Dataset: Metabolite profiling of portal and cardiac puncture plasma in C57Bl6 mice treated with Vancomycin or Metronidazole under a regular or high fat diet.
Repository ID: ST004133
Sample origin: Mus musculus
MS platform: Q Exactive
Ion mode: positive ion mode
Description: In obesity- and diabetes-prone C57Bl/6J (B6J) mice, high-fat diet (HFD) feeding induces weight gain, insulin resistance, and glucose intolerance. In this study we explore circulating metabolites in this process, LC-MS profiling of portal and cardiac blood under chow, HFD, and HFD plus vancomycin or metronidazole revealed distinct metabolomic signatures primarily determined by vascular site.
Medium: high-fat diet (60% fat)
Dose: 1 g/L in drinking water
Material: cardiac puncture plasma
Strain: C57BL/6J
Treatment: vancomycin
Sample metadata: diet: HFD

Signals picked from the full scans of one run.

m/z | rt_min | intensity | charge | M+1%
228.267 | 5.82 | 2.0e6 | 1 | 14
166.071 | 5.82 | 1.0e6 | - | -
342.370 | 5.82 | 9.4e5 | 1 | 25
340.391 | 5.82 | 7.5e5 | 1 | 26
593.438 | 5.83 | 2.6e5 | 2 | 83
372.240 | 5.84 | 3.2e5 | 1 | 23
388.251 | 5.84 | 1.3e6 | 1 | 18
259.200 | 5.84 | 1.9e5 | - | -
515.027 | 5.84 | 1.8e5 | 3 | 71
358.225 | 5.85 | 2.6e5 | 1 | 28
147.075 | 5.85 | 2.0e5 | - | -
79.019 | 5.86 | 2.4e5 | - | -
379.235 | 5.86 | 1.8e5 | 1 | 30
166.071 | 5.86 | 2.7e6 | 1 | 6
139.049 | 5.86 | 1.4e6 | 1 | 6
144.981 | 5.86 | 1.2e6 | - | -
272.256 | 5.86 | 7.9e5 | 1 | 17
258.277 | 5.86 | 7.5e5 | 1 | 19
603.289 | 5.86 | 2.2e5 | 1 | 33
188.053 | 5.87 | 3.0e5 | - | -
337.209 | 5.87 | 1.7e5 | 1 | 21
139.049 | 5.88 | 1.4e6 | 1 | 6
147.076 | 5.88 | 2.7e5 | - | -
144.981 | 5.88 | 1.3e6 | - | -
312.360 | 5.88 | 7.8e5 | 1 | 24
242.282 | 5.88 | 3.6e5 | 1 | 18
300.287 | 5.88 | 2.8e5 | 1 | 25
296.043 | 5.88 | 1.9e5 | - | -
472.272 | 5.89 | 4.1e5 | 1 | 24
173.077 | 5.89 | 2.6e5 | - | -
211.043 | 5.89 | 1.8e5 | - | -
244.077 | 5.89 | 7.8e5 | - | -
186.221 | 5.89 | 4.4e5 | 1 | 15
328.318 | 5.89 | 2.1e5 | 1 | 23
81.017 | 5.89 | 1.6e6 | - | -
318.277 | 5.89 | 4.1e5 | 1 | 23
200.236 | 5.90 | 1.8e6 | 1 | 13
169.075 | 5.90 | 2.8e5 | - | -
102.127 | 5.90 | 5.1e5 | - | -
277.087 | 5.90 | 2.3e5 | 1 | 13
314.339 | 5.90 | 2.2e5 | 1 | 18
348.323 | 5.91 | 6.4e5 | - | -
430.386 | 5.91 | 2.9e5 | 1 | 23
302.303 | 5.91 | 2.1e5 | 1 | 22
132.076 | 5.92 | 1.7e6 | 1 | 4
342.137 | 5.92 | 8.6e5 | 1 | 14
245.184 | 5.92 | 8.0e5 | - | -
203.051 | 5.92 | 7.9e5 | - | -
162.075 | 5.92 | 7.3e5 | 1 | 6
364.118 | 5.92 | 7.3e5 | 1 | 13
147.075 | 5.92 | 5.8e5 | - | -
137.045 | 5.92 | 4.8e5 | - | -
118.085 | 5.92 | 2.9e5 | - | -
130.049 | 5.92 | 2.7e5 | - | -
114.066 | 5.92 | 2.7e5 | - | -
246.093 | 5.92 | 2.5e5 | - | -
208.117 | 5.92 | 2.4e5 | - | -
162.111 | 5.92 | 2.3e5 | - | -
180.086 | 5.92 | 2.2e5 | - | -
222.096 | 5.92 | 2.0e5 | - | -
366.099 | 5.92 | 1.8e5 | - | -
226.142 | 5.93 | 3.9e5 | 1 | 14
349.327 | 5.93 | 1.7e5 | - | -
570.115 | 5.93 | 1.6e6 | 1 | 28
323.194 | 5.94 | 3.9e5 | 1 | 20
284.329 | 5.94 | 7.7e5 | 1 | 23
224.111 | 5.94 | 2.1e5 | - | -
230.246 | 5.94 | 1.5e6 | 1 | 14
80.024 | 5.94 | 6.1e5 | - | -
150.127 | 5.95 | 2.1e5 | 1 | 7
81.017 | 5.95 | 1.5e6 | - | -
216.031 | 5.95 | 7.5e5 | 1 | 9
231.115 | 5.95 | 7.3e5 | - | -
369.136 | 5.95 | 1.8e5 | - | -
80.024 | 5.96 | 6.8e5 | - | -
331.037 | 5.96 | 3.4e5 | 1 | 16
231.169 | 5.96 | 1.2e6 | 1 | 13
459.200 | 5.96 | 3.0e5 | 1 | 27
615.450 | 5.96 | 2.8e5 | 2 | 57
102.127 | 5.97 | 5.8e5 | - | -
402.355 | 5.97 | 2.1e5 | 1 | 28
182.047 | 5.97 | 1.7e5 | - | -
83.060 | 5.97 | 6.0e5 | - | -
87.055 | 5.97 | 2.5e5 | - | -
278.246 | 5.98 | 2.1e5 | 1 | 20
172.205 | 5.98 | 2.6e5 | 1 | 12
339.204 | 5.99 | 5.2e5 | 1 | 27
314.303 | 5.99 | 2.9e5 | 1 | 20
102.127 | 6.00 | 5.3e5 | - | -
150.054 | 6.00 | 1.9e5 | - | -
626.153 | 6.00 | 2.0e5 | - | -
218.047 | 6.01 | 1.0e6 | 1 | 8
509.157 | 6.01 | 9.8e5 | 1 | 20
330.243 | 6.01 | 2.7e5 | 1 | 24
320.292 | 6.01 | 2.1e5 | 1 | 30
217.153 | 6.02 | 2.4e6 | 1 | 11
83.060 | 6.02 | 5.0e5 | - | -
282.046 | 6.02 | 2.9e5 | - | -
182.189 | 6.03 | 3.1e5 | 1 | 16
630.164 | 6.03 | 2.8e5 | 1 | 25
465.810 | 6.04 | 5.8e5 | 1 | 15
328.228 | 6.04 | 2.3e5 | - | -
469.807 | 6.04 | 2.1e5 | - | -
494.209 | 6.04 | 2.0e5 | - | -
353.219 | 6.05 | 1.6e6 | 1 | 26
186.220 | 6.05 | 5.3e5 | 1 | 15
139.020 | 6.05 | 2.2e5 | - | -
463.812 | 6.05 | 2.0e5 | - | -
163.132 | 6.05 | 6.6e5 | - | -
202.215 | 6.05 | 5.5e5 | 1 | 18
773.154 | 6.05 | 5.3e5 | 1 | 41
96.769 | 6.05 | 2.4e5 | - | -
103.053 | 6.05 | 1.7e5 | - | -
391.071 | 6.06 | 2.3e5 | - | -
306.240 | 6.06 | 2.0e5 | 1 | 17
304.228 | 6.06 | 1.7e5 | 1 | 21
409.063 | 6.06 | 1.0e6 | 1 | 20
285.186 | 6.06 | 2.6e5 | - | -
425.037 | 6.07 | 3.9e5 | - | -
245.073 | 6.07 | 7.3e5 | 1 | 6
157.169 | 6.07 | 2.4e5 | - | -
171.148 | 6.08 | 5.0e5 | - | -
295.285 | 6.08 | 2.1e5 | - | -
246.093 | 6.08 | 2.0e5 | - | -
637.964 | 6.08 | 1.8e5 | 2 | 74
391.281 | 6.08 | 2.5e5 | - | -
139.122 | 6.08 | 2.0e5 | - | -
228.267 | 6.10 | 2.2e6 | 1 | 18
102.127 | 6.10 | 6.9e5 | - | -
637.463 | 6.10 | 2.3e5 | - | -
420.175 | 6.10 | 1.8e5 | 1 | 24
250.078 | 6.10 | 1.4e6 | - | -
432.277 | 6.10 | 1.1e6 | - | -
202.052 | 6.10 | 4.7e5 | 1 | 10
171.185 | 6.10 | 2.0e5 | - | -
301.200 | 6.10 | 4.9e5 | 1 | 9
132.076 | 6.11 | 3.4e5 | - | -
198.184 | 6.12 | 5.9e5 | - | -
430.226 | 6.12 | 4.6e5 | 1 | 20
150.057 | 6.12 | 2.4e5 | - | -
433.281 | 6.12 | 1.9e5 | - | -
228.096 | 6.12 | 1.5e6 | 1 | 9
150.127 | 6.12 | 4.3e5 | 1 | 12
628.323 | 6.12 | 3.7e5 | 1 | 36
477.167 | 6.12 | 2.7e5 | 1 | 20
274.089 | 6.13 | 1.2e6 | 1 | 13
203.051 | 6.13 | 1.9e5 | - | -
173.106 | 6.14 | 9.0e5 | 1 | 10
516.298 | 6.14 | 7.3e5 | 1 | 24
245.088 | 6.15 | 5.0e5 | - | -
289.038 | 6.15 | 1.9e5 | - | -
206.080 | 6.15 | 3.4e5 | - | -
276.197 | 6.16 | 5.5e5 | 1 | 15
101.070 | 6.16 | 4.9e5 | - | -
124.086 | 6.16 | 4.8e5 | 1 | 8
173.077 | 6.16 | 3.8e5 | - | -
292.225 | 6.16 | 2.5e5 | - | -
102.127 | 6.16 | 7.4e5 | 1 | 10
144.981 | 6.17 | 2.0e6 | 1 | 6
195.115 | 6.17 | 1.9e5 | - | -
264.078 | 6.17 | 7.9e5 | - | -
187.143 | 6.17 | 2.6e5 | - | -
80.024 | 6.18 | 4.8e5 | - | -
257.155 | 6.18 | 2.1e5 | - | -
280.073 | 6.18 | 1.7e5 | - | -
274.181 | 6.18 | 2.0e6 | - | -
365.103 | 6.18 | 6.7e5 | - | -
121.087 | 6.18 | 3.0e5 | - | -
79.023 | 6.18 | 2.3e5 | - | -
132.047 | 6.18 | 2.0e5 | - | -
232.062 | 6.18 | 1.2e6 | 1 | 10
86.059 | 6.18 | 8.7e5 | - | -
167.012 | 6.18 | 1.7e5 | - | -
474.202 | 6.19 | 6.2e5 | - | -
83.060 | 6.19 | 4.7e5 | - | -
353.097 | 6.19 | 2.4e5 | - | -
238.051 | 6.19 | 2.3e5 | - | -
255.078 | 6.19 | 1.3e6 | 1 | 24
343.121 | 6.19 | 1.0e6 | - | -
204.077 | 6.19 | 6.2e5 | - | -
79.022 | 6.19 | 3.4e5 | - | -
543.236 | 6.20 | 2.8e6 | 1 | 27
354.135 | 6.20 | 6.4e5 | - | -
369.381 | 6.21 | 1.0e6 | - | -
123.060 | 6.22 | 1.4e6 | - | -
91.053 | 6.22 | 1.2e6 | - | -
77.037 | 6.22 | 1.5e6 | - | -
78.045 | 6.22 | 1.4e6 | - | -
208.042 | 6.22 | 1.4e6 | - | -
208.048 | 6.23 | 8.0e5 | - | -
118.064 | 6.24 | 2.1e6 | - | -
160.039 | 6.24 | 1.4e6 | - | -
640.158 | 6.24 | 9.9e5 | - | -
107.048 | 6.24 | 9.9e5 | - | -
408.344 | 6.24 | 9.4e5 | - | -
120.056 | 6.24 | 7.2e5 | - | -
160.037 | 6.25 | 2.0e6 | - | -
144.080 | 6.25 | 9.7e5 | - | -
160.096 | 6.25 | 7.5e5 | - | -
159.979 | 6.25 | 7.3e5 | - | -
